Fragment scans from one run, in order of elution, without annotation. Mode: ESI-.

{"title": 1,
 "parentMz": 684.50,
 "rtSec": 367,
 "x": [126.91, 172.84, 216.83, 218.83, 442.74, 558.55, 640.52],
 "I": [100.0, 74.6, 42.7, 43.6, 66.4, 46.4, 33.6]}

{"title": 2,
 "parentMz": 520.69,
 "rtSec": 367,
 "x": [126.90, 378.75],
 "I": [92.1, 100.0]}

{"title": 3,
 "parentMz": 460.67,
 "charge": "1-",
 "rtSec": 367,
 "x": [126.90, 226.95, 366.67],
 "I": [100.0, 92.0, 86.0]}

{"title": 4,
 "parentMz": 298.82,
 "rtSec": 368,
 "x": [207.98],
 "I": [100.0]}

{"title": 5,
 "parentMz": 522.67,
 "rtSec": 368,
 "x": [126.90, 298.82, 316.83, 318.83, 364.73, 366.73, 460.67, 462.67, 463.67, 464.67],
 "I": [43.5, 13.0, 57.6, 23.2, 17.3, 27.3, 99.6, 100.0, 18.8, 20.5]}

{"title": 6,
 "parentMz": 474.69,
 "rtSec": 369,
 "x": [126.90],
 "I": [100.0]}

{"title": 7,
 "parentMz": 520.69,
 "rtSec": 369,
 "x": [126.90, 283.80, 284.80, 365.73, 366.73],
 "I": [50.0, 46.3, 50.0, 50.0, 100.0]}

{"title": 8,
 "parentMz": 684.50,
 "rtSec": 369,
 "x": [126.90, 172.84, 174.84, 216.83, 363.81, 396.75, 398.75, 440.74, 496.78],
 "I": [100.0, 47.6, 29.0, 33.1, 30.3, 41.4, 29.7, 31.0, 35.2]}

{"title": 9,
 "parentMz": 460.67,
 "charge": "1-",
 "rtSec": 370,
 "x": [126.91, 364.73, 378.10, 460.70],
 "I": [100.0, 51.6, 90.3, 38.7]}

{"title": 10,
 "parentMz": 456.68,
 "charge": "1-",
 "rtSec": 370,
 "x": [126.90],
 "I": [100.0]}

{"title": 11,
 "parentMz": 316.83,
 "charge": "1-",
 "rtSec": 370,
 "x": [243.93, 316.74],
 "I": [100.0, 76.0]}

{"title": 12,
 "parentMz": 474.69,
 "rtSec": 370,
 "x": [126.91],
 "I": [100.0]}

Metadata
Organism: Asparagopsis taxiformis
Acquired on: Bruker timsTOF
Study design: Seasonal survey of the red alga Asparagopsis taxiformis at Mediterranean sites, linking metabolite profiles to season and seawater temperature. Extracts of gametophytes were separated into crude and vacuum liquid chromatography fractions and profiled by LC-MS/MS.
Material: gametophyte thalli
Time: Winter
Sampling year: 2023
Run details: fractiontype: F'
Dataset: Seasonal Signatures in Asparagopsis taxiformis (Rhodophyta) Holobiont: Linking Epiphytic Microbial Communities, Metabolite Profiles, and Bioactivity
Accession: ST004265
